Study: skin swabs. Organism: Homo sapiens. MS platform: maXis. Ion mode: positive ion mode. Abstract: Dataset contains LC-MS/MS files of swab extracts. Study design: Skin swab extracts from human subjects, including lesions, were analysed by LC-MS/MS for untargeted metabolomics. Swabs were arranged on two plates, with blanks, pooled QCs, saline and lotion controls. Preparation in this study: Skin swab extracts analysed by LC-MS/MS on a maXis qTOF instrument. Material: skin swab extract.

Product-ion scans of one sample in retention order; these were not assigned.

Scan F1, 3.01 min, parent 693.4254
mz: [676.4128, 438.2722, 350.2165, 677.4159, 394.2347, 482.2958, 209.0911, 677.4553, 306.1975, 483.3019, 691.3286, 597.2115, 499.2801, 350.1736]
RelativeIntensity: [100, 51, 40, 37, 29, 28, 18, 15, 14, 14, 14, 13, 13, 12]

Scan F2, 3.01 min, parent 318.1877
mz: [89.0571, 133.0832, 188.1290, 177.1109, 221.1381, 170.1125, 117.0848, 124.0749, 167.0963, 265.1572, 80.0525, 131.0686, 301.1649, 113.0544]
RelativeIntensity: [100, 82, 52, 35, 23, 21, 20, 19, 16, 16, 15, 14, 12, 12]

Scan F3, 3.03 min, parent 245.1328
mz: [245.1358, 227.1277, 125.0957, 97.0971, 171.0989, 153.0931, 172.1037, 107.0809, 189.1161, 97.9882, 200.0227, 201.0385]
RelativeIntensity: [100, 40, 34, 18, 17, 12, 12, 9, 8, 8, 6, 2]

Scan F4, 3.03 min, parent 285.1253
mz: [285.1296, 228.1226, 111.1134, 120.0658, 266.1130, 256.0497, 267.1111, 186.0702, 229.1266, 153.1596, 167.1451, 147.0804, 189.9547, 224.0961]
RelativeIntensity: [100, 7, 5, 5, 5, 5, 4, 4, 4, 4, 3, 3, 3, 3]

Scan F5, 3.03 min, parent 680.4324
mz: [680.4378, 635.3899, 177.1111, 133.0878, 421.0265, 419.1384, 187.0757, 678.3591, 368.1649, 677.3078, 415.9807, 353.2144, 285.1291, 228.1197]
RelativeIntensity: [100, 11, 8, 6, 5, 5, 5, 5, 4, 4, 4, 4, 4, 4]

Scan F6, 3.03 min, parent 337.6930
mz: [89.0569, 133.0843, 221.1349, 251.1074, 144.0717, 328.7024, 177.1054, 178.1137, 262.1147, 329.1860, 331.2185, 283.1709, 315.1513, 165.9337]
RelativeIntensity: [100, 96, 89, 42, 38, 37, 34, 34, 34, 34, 29, 27, 27, 27]

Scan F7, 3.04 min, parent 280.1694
mz: [245.1433, 227.1268, 246.1380, 171.1008, 246.1892, 251.0648, 264.1774, 243.1729, 189.1101, 229.8224, 97.1189]
RelativeIntensity: [100, 59, 45, 26, 24, 23, 23, 18, 17, 7, 5]

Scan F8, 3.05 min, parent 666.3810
mz: [666.3892, 649.3557, 622.0328, 175.0951, 133.0822, 649.3170, 650.3687, 284.1849, 221.1349, 663.3248, 609.5212, 456.0003, 505.6847, 478.7358]
RelativeIntensity: [100, 16, 13, 9, 8, 7, 7, 6, 6, 6, 6, 5, 5, 5]

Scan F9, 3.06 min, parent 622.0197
mz: [622.0275, 368.1601, 382.2444, 413.9781, 619.3516, 286.1553, 477.9867, 195.1193, 455.9870, 440.3080, 212.1037, 170.9689, 241.0908, 572.0707]
RelativeIntensity: [100, 11, 11, 9, 9, 7, 7, 7, 7, 7, 6, 6, 6, 6]

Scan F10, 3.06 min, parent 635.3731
mz: [619.3695, 284.1870, 582.3112, 588.3499, 510.2947, 621.3667, 381.2181, 239.1139, 210.0259, 293.1660, 446.1884, 514.3463, 618.2858, 632.3701]
RelativeIntensity: [100, 47, 36, 34, 30, 30, 29, 28, 27, 27, 26, 26, 25, 25]

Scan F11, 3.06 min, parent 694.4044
mz: [133.0822, 256.0879, 349.1729, 690.6251, 551.7453, 632.3676, 165.0713, 691.6838, 316.1665, 287.1397, 360.2288, 565.3427, 427.9192, 125.0310]
RelativeIntensity: [100, 70, 60, 56, 55, 52, 52, 51, 51, 49, 48, 48, 45, 44]

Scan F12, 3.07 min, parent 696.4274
mz: [696.4359, 133.0837, 679.4103, 177.1104, 89.0559, 680.4193, 134.0851, 221.1398, 694.4409, 685.7299, 693.5197, 391.1836, 694.4118, 478.1860]
RelativeIntensity: [100, 18, 16, 10, 6, 6, 3, 3, 2, 2, 2, 2, 2, 2]

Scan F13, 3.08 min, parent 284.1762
mz: [89.0578, 205.1208, 191.1142, 156.0987, 265.2545, 197.1912, 223.1333, 265.1461, 237.0204, 256.1240, 253.0544, 179.1696, 133.0969, 173.0968]
RelativeIntensity: [100, 70, 62, 61, 61, 60, 58, 53, 51, 51, 48, 43, 20, 11]

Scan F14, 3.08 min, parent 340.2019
mz: [133.0848, 89.0569, 177.1112, 221.1367, 124.0784, 205.1304, 102.0653, 327.1973, 239.1400, 157.0825, 186.1136, 251.1468, 89.0810, 91.0761]
RelativeIntensity: [100, 99, 50, 24, 16, 12, 10, 10, 9, 9, 9, 9, 9, 9]

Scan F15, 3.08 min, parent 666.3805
mz: [666.3903, 622.0311, 528.6270, 422.8871, 548.2056, 235.1084, 663.8636, 119.0735, 588.3617, 646.2933, 629.4050, 329.9582, 103.0340, 244.0800]
RelativeIntensity: [100, 70, 32, 30, 27, 26, 26, 25, 25, 25, 25, 24, 24, 23]

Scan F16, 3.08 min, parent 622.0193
mz: [622.0270, 558.0065, 477.9883, 540.0016, 333.9416, 289.9409, 500.2798, 302.1785, 247.9310, 475.9908, 617.3051, 620.3555, 523.9455, 619.6915]
RelativeIntensity: [100, 10, 9, 8, 8, 8, 7, 7, 7, 7, 6, 6, 6, 6]

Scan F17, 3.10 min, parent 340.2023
mz: [89.0570, 133.0820, 155.0973, 177.1104, 199.1246, 90.0600, 134.0920, 164.1037, 103.0744, 159.1038, 280.0594, 146.0910, 309.1868, 168.1026]
RelativeIntensity: [100, 80, 28, 20, 15, 13, 11, 11, 10, 10, 10, 9, 9, 8]

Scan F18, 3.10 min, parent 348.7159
mz: [89.0567, 221.1367, 133.0839, 144.0754, 134.0871, 340.2047, 309.1884, 216.1373, 83.0149, 159.1116, 283.1714, 155.0967, 219.1259, 103.0329]
RelativeIntensity: [100, 81, 78, 38, 27, 26, 21, 19, 18, 18, 18, 17, 16, 15]

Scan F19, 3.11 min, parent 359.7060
mz: [133.0836, 89.0579, 177.1067, 221.1373, 351.1971, 253.1322, 337.1645, 318.6874, 340.2043, 144.0727, 188.1026, 296.1947, 262.0971, 352.2016]
RelativeIntensity: [100, 93, 59, 36, 35, 26, 24, 23, 23, 21, 21, 20, 19, 19]

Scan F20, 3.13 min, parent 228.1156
mz: [228.1159, 181.1241, 113.0199, 191.0747, 193.1142, 192.0146, 209.1102, 168.1116, 185.9659]
RelativeIntensity: [100, 24, 12, 10, 10, 10, 10, 8, 3]

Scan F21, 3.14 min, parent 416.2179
mz: [228.1169, 229.1216, 89.0569, 408.7289, 416.2208, 230.1278, 397.7369, 406.2331, 207.0621, 397.7704, 263.0820, 245.0614, 393.1853, 409.2327]
RelativeIntensity: [100, 25, 17, 16, 14, 13, 12, 10, 9, 8, 8, 7, 7, 7]

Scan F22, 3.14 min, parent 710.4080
mz: [710.4111, 693.4117, 705.9709, 209.0437, 203.1005, 675.2584, 424.2754, 455.8777, 372.1688, 217.1068, 323.1802, 708.2427, 488.1845, 319.0391]
RelativeIntensity: [100, 26, 21, 20, 19, 19, 18, 18, 18, 16, 15, 15, 15, 15]

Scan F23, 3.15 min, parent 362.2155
mz: [133.0839, 89.0579, 177.1095, 193.0456, 90.0624, 199.1222, 155.0960, 131.0646, 134.0854, 221.1353, 221.2062, 362.2180, 270.1218, 296.1780]
RelativeIntensity: [100, 72, 63, 26, 11, 11, 9, 9, 8, 8, 7, 7, 6, 6]

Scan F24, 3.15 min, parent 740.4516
mz: [723.4308, 133.0835, 177.1079, 724.4494, 397.2423, 736.3604, 221.1362, 435.2203, 738.4400, 203.1284, 500.0187, 179.1173, 289.2107, 738.7462]
RelativeIntensity: [100, 69, 35, 27, 19, 19, 18, 15, 13, 13, 13, 13, 13, 12]

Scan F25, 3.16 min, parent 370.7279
mz: [133.0856, 177.1104, 362.2284, 89.0572, 131.0691, 166.1007, 188.1010, 221.1367, 164.1002, 175.0958, 362.7411, 222.1341, 210.1088, 239.1506]
RelativeIntensity: [100, 95, 34, 33, 28, 19, 17, 17, 16, 16, 16, 15, 15, 14]

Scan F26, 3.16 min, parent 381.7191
mz: [373.2118, 133.0829, 177.1086, 221.1416, 89.0589, 375.1945, 178.1162, 362.2200, 173.0807, 217.2472, 373.7244, 370.7257, 113.0581, 291.8662]
RelativeIntensity: [100, 73, 48, 36, 32, 29, 21, 21, 19, 18, 17, 17, 16, 14]

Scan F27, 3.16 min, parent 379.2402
mz: [89.0569, 133.0846, 177.1092, 362.2150, 201.1409, 232.1202, 199.1286, 353.2132, 80.0528, 370.7354, 102.0651, 121.0366, 243.1431, 283.1770]
RelativeIntensity: [100, 87, 47, 47, 27, 27, 25, 23, 23, 23, 22, 21, 21, 20]

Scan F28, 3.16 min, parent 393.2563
mz: [391.1843, 391.2035, 273.0674, 368.1968, 327.1799, 357.2177, 387.0183, 177.1057, 205.0825, 265.1575, 133.0865, 333.9678, 375.1691, 178.0925]
RelativeIntensity: [100, 73, 46, 44, 42, 39, 39, 38, 38, 34, 33, 32, 32, 31]

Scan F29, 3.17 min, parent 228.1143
mz: [212.1024, 155.1014, 128.9553, 170.0888, 182.1123, 109.0969]
RelativeIntensity: [100, 94, 74, 62, 58, 21]

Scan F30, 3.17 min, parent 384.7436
mz: [177.1063, 133.0824, 191.0883, 121.0419, 109.0676, 327.1891, 266.1320, 383.2178, 325.0355, 134.0863, 357.3726, 89.0550, 339.2364, 209.0820]
RelativeIntensity: [100, 98, 71, 57, 54, 52, 47, 45, 44, 41, 39, 37, 36, 35]

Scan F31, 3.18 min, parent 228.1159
mz: [193.1129, 173.1163]
RelativeIntensity: [100, 53]

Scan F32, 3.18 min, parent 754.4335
mz: [754.4352, 133.0815, 103.0346, 405.0614, 228.1245, 491.2480, 353.2143, 688.7742, 411.2146, 591.3057, 732.3729, 340.9536, 360.2156, 671.2726]
RelativeIntensity: [100, 17, 14, 13, 11, 10, 10, 10, 9, 9, 9, 9, 9, 8]

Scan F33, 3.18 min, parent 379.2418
mz: [362.2630, 103.0374, 103.0756, 339.2227, 360.7155, 362.2122, 240.1453, 370.7310, 151.0917, 221.1304, 199.0920, 129.0154, 360.2188, 281.0423]
RelativeIntensity: [100, 99, 96, 95, 91, 83, 74, 73, 72, 72, 68, 67, 59, 58]

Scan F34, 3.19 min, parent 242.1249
mz: [242.1286, 168.0556, 170.0525, 186.0658, 225.0883, 207.1001, 225.1119, 168.1142, 227.1268]
RelativeIntensity: [100, 46, 20, 18, 14, 9, 9, 8, 4]

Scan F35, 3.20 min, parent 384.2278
mz: [133.0839, 89.0577, 177.1085, 199.1256, 155.0991, 265.1627, 221.1377, 134.0890, 384.2302, 102.0652, 117.0872, 327.1921, 140.0668, 90.0641]
RelativeIntensity: [100, 93, 76, 19, 16, 12, 12, 12, 8, 6, 6, 6, 6, 5]

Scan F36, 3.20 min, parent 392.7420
mz: [133.0833, 89.0572, 177.1117, 221.1360, 199.1222, 384.2322, 384.7267, 309.1848, 265.1702, 371.2331, 252.1763, 391.2216, 243.1561, 321.0740]
RelativeIntensity: [100, 88, 76, 45, 38, 27, 20, 14, 13, 13, 12, 12, 11, 11]

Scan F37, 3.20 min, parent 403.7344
mz: [395.2306, 133.0829, 177.1100, 89.0575, 232.1275, 395.7380, 384.2382, 221.1390, 265.1659, 342.1874, 144.0722, 254.1433, 381.6944, 249.1113]
RelativeIntensity: [100, 77, 71, 63, 44, 31, 22, 21, 21, 21, 20, 18, 15, 15]

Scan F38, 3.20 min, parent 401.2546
mz: [133.0856, 89.0586, 384.2332, 392.7478, 177.1105, 384.7327, 265.1639, 221.1374, 383.2648, 395.2254, 178.1118, 393.2411, 199.1221, 232.1238]
RelativeIntensity: [100, 55, 51, 48, 47, 33, 32, 20, 19, 18, 18, 15, 12, 12]

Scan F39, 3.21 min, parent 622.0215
mz: [622.0231, 269.9376, 145.0505, 277.1337, 189.1286, 572.2374, 455.9866, 605.3657, 185.9862, 606.3690, 270.9729, 594.1932, 393.9639, 618.6577]
RelativeIntensity: [100, 12, 11, 8, 8, 8, 8, 7, 7, 7, 7, 7, 6, 6]

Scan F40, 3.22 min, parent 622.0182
mz: [393.9738, 605.3664, 581.3011, 331.9569, 458.9762, 309.9581, 230.9277, 268.9818, 618.6393, 553.1001, 603.2932, 324.0495, 606.9749, 500.2642]
RelativeIntensity: [100, 69, 67, 66, 60, 60, 59, 57, 57, 55, 55, 54, 52, 51]

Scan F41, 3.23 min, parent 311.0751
mz: [309.1449, 292.1335, 170.0580, 291.1313, 195.1393, 291.1932, 203.0941, 121.0343, 290.0556, 228.9911, 309.2334, 165.0669, 298.2258, 93.0564]
RelativeIntensity: [100, 58, 43, 37, 32, 30, 29, 28, 28, 26, 21, 21, 21, 20]

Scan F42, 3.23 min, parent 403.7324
mz: [193.0464, 221.1404, 237.0816, 387.1664, 203.0212, 269.1307, 384.2555, 232.1244, 177.1067, 226.0987, 178.1171, 281.1065, 244.1596, 402.1497]
RelativeIntensity: [100, 56, 53, 29, 29, 28, 27, 27, 26, 26, 23, 23, 23, 22]

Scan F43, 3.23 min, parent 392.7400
mz: [133.0861, 103.0354, 177.1069, 221.1417, 133.1145, 265.1638, 277.0979, 147.1022, 77.0562, 183.0601, 228.1246, 332.9610, 345.1615, 300.9058]
RelativeIntensity: [100, 51, 49, 43, 29, 29, 28, 27, 25, 23, 23, 22, 21, 20]

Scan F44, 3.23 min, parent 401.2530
mz: [193.0470, 383.2639, 267.1851, 133.0872, 103.0349, 89.0640, 384.2733, 376.0485, 196.0956, 387.1679, 145.0888, 237.0903, 384.2372, 175.1055]
RelativeIntensity: [100, 73, 31, 29, 28, 27, 26, 25, 24, 24, 22, 22, 21, 21]

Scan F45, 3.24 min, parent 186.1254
mz: [186.1228, 163.1196, 169.1176, 164.1124, 150.1116, 127.0916, 169.0855, 149.0864, 168.0999, 128.0950, 146.0961]
RelativeIntensity: [100, 36, 30, 26, 21, 21, 21, 20, 19, 14, 11]

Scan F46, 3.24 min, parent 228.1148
mz: [228.1185, 186.9602, 146.0619, 182.1472, 155.1014, 114.9491, 146.9679, 143.9892, 184.1646, 133.1136]
RelativeIntensity: [100, 19, 16, 15, 13, 13, 12, 10, 10, 2]

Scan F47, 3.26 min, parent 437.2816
mz: [133.0843, 177.1123, 331.6707, 265.1637, 372.1880, 124.9947, 281.9894, 221.1400, 224.1211, 103.0780, 157.0813, 355.2270, 371.9752, 89.0600]
RelativeIntensity: [100, 72, 59, 57, 47, 46, 46, 45, 45, 40, 39, 38, 38, 36]

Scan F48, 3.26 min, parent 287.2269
mz: [184.1666, 287.2285, 185.1698, 212.1190, 145.1191, 228.1163, 115.0754, 135.0758, 123.1102, 114.9430, 109.0984, 268.0594, 253.0960, 129.1095]
RelativeIntensity: [100, 28, 22, 4, 4, 4, 4, 4, 3, 3, 3, 3, 2, 2]

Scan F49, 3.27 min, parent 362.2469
mz: [326.2318, 308.2213, 327.2355, 251.1987, 243.1609, 344.2457, 309.2245, 233.1874, 175.0852, 153.0698, 152.0547, 252.2139, 345.2440, 260.1466]
RelativeIntensity: [100, 20, 18, 16, 13, 9, 8, 7, 5, 4, 4, 4, 4, 3]

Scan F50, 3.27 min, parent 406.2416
mz: [133.0831, 89.0567, 193.0491, 362.2636, 199.1288, 262.1556, 131.0753, 103.0384, 234.1548, 266.1749, 130.0854, 155.1002, 404.1957, 102.0712]
RelativeIntensity: [100, 49, 30, 25, 24, 21, 21, 21, 19, 18, 17, 17, 17, 17]

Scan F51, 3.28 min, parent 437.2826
mz: [435.2182, 133.0824, 435.7179, 397.2457, 154.0290, 89.0548, 117.0942, 177.1157, 246.9693, 349.2539, 435.7533, 437.2798, 147.0618, 107.0684]
RelativeIntensity: [100, 65, 44, 34, 29, 28, 27, 26, 25, 24, 24, 23, 22, 21]

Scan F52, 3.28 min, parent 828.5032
mz: [828.5141, 810.3993, 265.1180, 378.1558, 459.2820, 400.1956, 811.4634, 228.1077, 734.0491, 289.0314, 778.2381, 799.4208, 550.1182, 742.9236]
RelativeIntensity: [100, 28, 23, 21, 21, 20, 19, 18, 18, 17, 17, 17, 17, 17]

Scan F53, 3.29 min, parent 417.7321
mz: [365.0945, 416.2041, 229.0867, 166.0798, 381.1389, 89.0696, 162.0849, 383.1856, 326.6605, 177.0824, 356.2610, 376.0865, 217.0065, 273.1768]
RelativeIntensity: [100, 100, 91, 90, 85, 83, 77, 77, 72, 72, 71, 68, 67, 66]

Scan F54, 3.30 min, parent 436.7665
mz: [133.0831, 177.1082, 89.0570, 265.1625, 221.1360, 428.2590, 435.2164, 131.0710, 353.2250, 397.2522, 243.1531, 384.2279, 239.1432, 124.0807]
RelativeIntensity: [100, 62, 46, 20, 18, 14, 14, 12, 11, 8, 8, 8, 7, 7]

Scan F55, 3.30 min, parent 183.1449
mz: [156.1371, 183.1462, 97.9643, 157.1390, 159.9701, 155.1271, 142.0471, 100.9829, 142.9741, 156.1719, 161.0939]
RelativeIntensity: [100, 62, 8, 5, 5, 5, 4, 4, 4, 3, 1]

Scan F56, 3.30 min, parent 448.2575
mz: [89.0594, 133.0847, 439.2523, 439.7520, 177.1077, 440.2532, 437.2781, 309.1866, 87.0418, 328.6737, 437.7773, 395.2328, 428.2662, 189.1010]
RelativeIntensity: [100, 91, 66, 50, 42, 30, 15, 13, 12, 11, 11, 11, 11, 9]

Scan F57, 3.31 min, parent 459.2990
mz: [133.0851, 265.1584, 139.0748, 228.1192, 336.8979, 218.0995, 275.0729, 451.3013, 87.0401, 443.1518, 256.1132, 286.0681, 456.2896, 321.1873]
RelativeIntensity: [100, 70, 63, 60, 57, 45, 43, 43, 40, 40, 39, 37, 37, 35]

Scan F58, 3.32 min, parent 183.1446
mz: [156.1360, 183.1481, 157.1420, 141.9560, 161.0944, 159.9650, 179.1060, 142.0597, 178.9919, 146.9682, 165.0483, 77.0028, 143.0897, 85.0614]
RelativeIntensity: [100, 98, 11, 5, 3, 2, 2, 2, 2, 1, 1, 1, 1, 1]

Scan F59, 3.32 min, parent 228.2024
mz: [183.1472, 228.2032, 184.1589, 156.1339, 183.1726, 186.9516, 204.9664, 193.1187, 149.0558, 186.9828, 155.1030, 213.1457, 165.9536]
RelativeIntensity: [100, 30, 22, 17, 13, 13, 10, 9, 9, 8, 7, 7, 6]

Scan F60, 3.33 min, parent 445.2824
mz: [427.2918, 193.0474, 237.0734, 177.1093, 431.1917, 133.0860, 103.0732, 191.0929, 89.0574, 103.0337, 235.1140, 265.1592, 243.1441, 428.2948]
RelativeIntensity: [100, 91, 68, 63, 44, 41, 34, 30, 25, 25, 24, 24, 23, 22]

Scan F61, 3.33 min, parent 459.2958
mz: [133.0832, 457.2332, 457.7370, 89.0575, 221.1333, 450.2740, 144.0706, 451.2612, 450.7887, 283.1662, 395.2183, 245.1848, 117.0852, 130.0257]
RelativeIntensity: [100, 85, 75, 61, 36, 26, 23, 23, 20, 20, 19, 18, 17, 17]

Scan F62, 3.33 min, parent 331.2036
mz: [331.2057, 234.9734, 199.1100, 261.1556, 265.9609, 307.9780, 313.1234, 285.9931, 217.1204, 235.1547, 243.1551, 85.0706]
RelativeIntensity: [100, 20, 15, 14, 13, 12, 12, 11, 10, 9, 5, 4]

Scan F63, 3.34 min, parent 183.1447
mz: [156.1365, 183.1479, 159.9705, 141.9575, 157.1394, 161.1008, 97.9664, 158.1439, 179.0953, 160.9698, 95.0122, 143.0868, 144.0856, 101.9486]
RelativeIntensity: [100, 91, 14, 9, 8, 5, 5, 4, 3, 3, 3, 2, 2, 2]

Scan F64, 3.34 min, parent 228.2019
mz: [183.1419, 193.1144, 175.9767, 128.9477, 169.0808, 105.0309, 209.1564, 209.1848]
RelativeIntensity: [100, 73, 45, 43, 35, 32, 30, 11]

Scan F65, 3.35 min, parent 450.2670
mz: [133.0841, 177.1116, 89.0575, 193.0459, 450.2728, 221.1390, 199.1288, 237.0735, 134.0864, 243.1495, 87.0426, 219.1181, 239.1462, 309.1837]
RelativeIntensity: [100, 83, 52, 31, 22, 17, 16, 16, 10, 9, 9, 8, 8, 7]

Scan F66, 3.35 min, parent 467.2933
mz: [133.0862, 458.7859, 89.0580, 461.2638, 177.1090, 450.7736, 450.2755, 221.1407, 265.1632, 459.2827, 166.0829, 210.1158, 178.1149, 406.2512]
RelativeIntensity: [100, 98, 89, 81, 73, 57, 45, 33, 33, 31, 26, 25, 21, 20]

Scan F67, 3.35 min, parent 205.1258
mz: [102.0574, 163.0411, 188.1245, 169.0305, 198.0428]
RelativeIntensity: [100, 95, 90, 85, 69]

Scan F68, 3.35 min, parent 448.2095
mz: [177.1105, 133.0867, 89.0574, 199.1217, 193.0451, 425.9482, 115.0735, 397.2339, 157.0452, 124.0816, 155.0973, 193.0780, 353.2123, 178.1227]
RelativeIntensity: [100, 68, 52, 42, 35, 24, 21, 21, 20, 20, 18, 17, 17, 16]

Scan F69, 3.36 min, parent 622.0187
mz: [622.0280, 455.9949, 243.9386, 373.9536, 540.0068, 246.9316, 129.0508, 283.1810, 291.9406, 558.0089, 620.3834, 270.9438, 478.9769, 605.2857]
RelativeIntensity: [100, 10, 7, 7, 7, 6, 6, 5, 5, 5, 5, 5, 5, 5]

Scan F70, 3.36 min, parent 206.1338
mz: [206.1366, 102.0567, 188.1281, 103.0822, 95.0461, 148.0841, 126.0920]
RelativeIntensity: [100, 9, 8, 6, 4, 3, 2]

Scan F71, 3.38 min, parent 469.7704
mz: [133.0830, 177.1103, 461.2645, 89.0593, 221.1324, 467.1503, 87.0407, 103.0396, 265.1584, 239.1207, 210.1124, 199.1196, 444.9164, 188.1028]
RelativeIntensity: [100, 58, 39, 31, 23, 22, 20, 15, 14, 12, 11, 11, 11, 9]

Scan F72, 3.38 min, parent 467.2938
mz: [177.1081, 133.0850, 103.0395, 236.1151, 106.0485, 464.2554, 147.0651, 250.1791, 235.1073, 252.1503, 296.1507, 245.1309, 388.1361, 431.2080]
RelativeIntensity: [100, 70, 39, 31, 30, 29, 25, 25, 24, 23, 23, 21, 20, 20]

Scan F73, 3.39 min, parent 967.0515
mz: [922.0083, 965.5458, 789.9965, 923.0276, 677.9797, 923.9942, 461.8383, 368.8966, 236.9587, 671.2186, 532.7068, 695.0305, 619.0765, 948.1766]
RelativeIntensity: [100, 50, 19, 10, 9, 4, 4, 4, 4, 4, 4, 4, 4, 4]

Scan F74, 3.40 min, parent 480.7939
mz: [133.0846, 89.0577, 177.1108, 480.7998, 265.1671, 221.1366, 243.1512, 479.2455, 87.0466, 397.2421, 89.0799, 199.1213, 254.1391, 146.0926]
RelativeIntensity: [100, 87, 63, 25, 22, 21, 20, 19, 14, 13, 12, 12, 11, 11]

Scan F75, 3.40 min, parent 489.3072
mz: [193.0478, 475.2171, 483.2752, 133.0830, 89.0576, 471.3153, 177.1112, 237.0735, 221.1365, 472.2879, 483.7802, 479.2487, 480.8021, 310.1964]
RelativeIntensity: [100, 55, 53, 53, 47, 44, 38, 33, 23, 22, 21, 17, 17, 14]

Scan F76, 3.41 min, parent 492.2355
mz: [193.0475, 475.2148, 237.0727, 133.0854, 177.1108, 492.2410, 483.2705, 476.2266, 281.0970, 483.7809, 243.1496, 89.0568, 481.3062, 472.2815]
RelativeIntensity: [100, 51, 31, 19, 18, 17, 12, 10, 9, 8, 8, 7, 6, 6]

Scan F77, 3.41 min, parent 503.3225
mz: [501.2612, 503.3265, 439.9239, 133.0818, 485.2867, 501.7582, 221.1347, 270.0970, 177.0978, 119.0814, 159.0977, 175.0928, 222.1192, 257.1413]
RelativeIntensity: [100, 70, 52, 46, 46, 46, 45, 31, 30, 25, 24, 24, 24, 23]

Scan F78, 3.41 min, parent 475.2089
mz: [193.0477, 133.0842, 237.0737, 177.1144, 475.2117, 89.0594, 134.0873, 195.1170, 265.1586, 195.0933, 199.1171, 458.2787, 323.1624, 442.2502]
RelativeIntensity: [100, 78, 47, 29, 27, 25, 25, 18, 18, 17, 15, 14, 14, 13]

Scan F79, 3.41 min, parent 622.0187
mz: [622.0259, 540.0023, 475.9883, 225.9241, 442.7109, 95.0496, 241.9410, 230.0720, 228.9444, 232.9828, 186.9604, 270.9245, 282.1393, 473.2530]
RelativeIntensity: [100, 14, 9, 7, 7, 6, 6, 6, 6, 6, 5, 5, 5, 5]

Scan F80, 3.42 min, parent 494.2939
mz: [133.0834, 177.1112, 89.0575, 221.1381, 193.0475, 475.2143, 237.0706, 494.2941, 265.1596, 243.1499, 492.2456, 238.0758, 134.0911, 102.0637]
RelativeIntensity: [100, 72, 65, 38, 36, 21, 19, 18, 18, 15, 13, 11, 10, 10]

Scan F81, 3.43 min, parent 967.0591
mz: [922.0094, 923.0185, 924.0081, 789.9980, 545.9514, 333.0664, 321.9271, 947.8528, 961.7021, 253.9173, 565.9880, 299.9268, 111.0825, 230.1118]
RelativeIntensity: [100, 16, 10, 9, 8, 8, 7, 7, 6, 5, 5, 5, 5, 5]

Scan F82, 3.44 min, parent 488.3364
mz: [488.3421, 471.3175, 228.1202, 89.0579, 133.0850, 237.0721, 103.0309, 193.0489, 481.2958, 186.1198, 176.0738, 230.1555, 147.0985, 381.2112]
RelativeIntensity: [100, 89, 66, 45, 43, 40, 37, 33, 31, 31, 31, 23, 23, 23]

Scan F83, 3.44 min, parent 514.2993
mz: [133.0834, 89.0571, 177.1088, 505.2932, 221.1382, 502.8161, 505.7939, 511.3190, 503.3167, 232.1294, 210.1191, 103.0745, 494.3008, 131.0720]
RelativeIntensity: [100, 85, 82, 50, 38, 37, 24, 23, 20, 19, 19, 19, 18, 15]

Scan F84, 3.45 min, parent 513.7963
mz: [177.1105, 133.0852, 89.0562, 511.1721, 502.8210, 512.1787, 265.1726, 309.1830, 166.0762, 371.0940, 87.0449, 210.1178, 277.0852, 379.0506]
RelativeIntensity: [100, 90, 48, 42, 27, 22, 20, 17, 16, 15, 15, 14, 14, 14]

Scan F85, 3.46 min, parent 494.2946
mz: [177.1096, 221.1377, 89.0551, 133.0852, 265.1657, 155.0972, 494.2885, 325.1253, 457.2393, 131.0656, 178.0777, 266.2801, 160.0774, 361.7292]
RelativeIntensity: [100, 52, 45, 42, 41, 35, 31, 21, 20, 20, 19, 19, 17, 16]

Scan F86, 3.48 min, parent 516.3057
mz: [133.0835, 89.0574, 177.1087, 199.1272, 221.1344, 243.1557, 237.0755, 178.1155, 193.0505, 333.0682, 327.1948, 175.0914, 353.2173, 265.1591]
RelativeIntensity: [100, 49, 44, 35, 34, 18, 16, 12, 11, 11, 10, 10, 8, 8]

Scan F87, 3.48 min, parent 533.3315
mz: [193.0472, 133.0844, 524.8299, 177.1085, 237.0790, 519.2335, 89.0573, 527.3030, 527.8011, 533.3297, 221.1323, 147.1001, 525.8256, 415.2495]
RelativeIntensity: [100, 65, 55, 46, 34, 34, 33, 21, 20, 20, 16, 12, 12, 11]

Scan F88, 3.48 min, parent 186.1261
mz: [163.1123, 186.1284, 145.1023, 167.1123, 169.0870, 167.0861, 168.1034, 162.1041, 127.0974, 145.8269, 146.1417, 163.1723, 165.1974, 75.0229]
RelativeIntensity: [100, 86, 41, 16, 15, 11, 11, 7, 7, 6, 5, 4, 3, 3]

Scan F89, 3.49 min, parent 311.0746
mz: [156.0747, 156.0083, 245.1039, 218.0222, 108.0452, 309.1278, 155.0699, 157.0749, 92.0471, 246.1080, 275.0278, 173.0524, 93.0523, 109.0423]
RelativeIntensity: [100, 97, 26, 22, 13, 9, 8, 8, 8, 7, 7, 6, 6, 6]

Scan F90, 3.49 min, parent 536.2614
mz: [133.0838, 193.0469, 89.0580, 177.1113, 519.2456, 221.1378, 527.3019, 527.8024, 243.1501, 134.0862, 254.1349, 175.0947, 333.0667, 265.1575]
RelativeIntensity: [100, 44, 36, 35, 20, 13, 13, 11, 9, 9, 8, 8, 8, 7]

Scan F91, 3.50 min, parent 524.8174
mz: [177.1077, 133.0835, 103.0358, 131.0721, 243.1503, 523.2687, 168.1181, 519.2784, 117.0878, 249.1470, 166.0860, 239.1498, 221.1429, 516.3264]
RelativeIntensity: [100, 72, 50, 46, 36, 28, 26, 26, 25, 24, 23, 22, 22, 21]
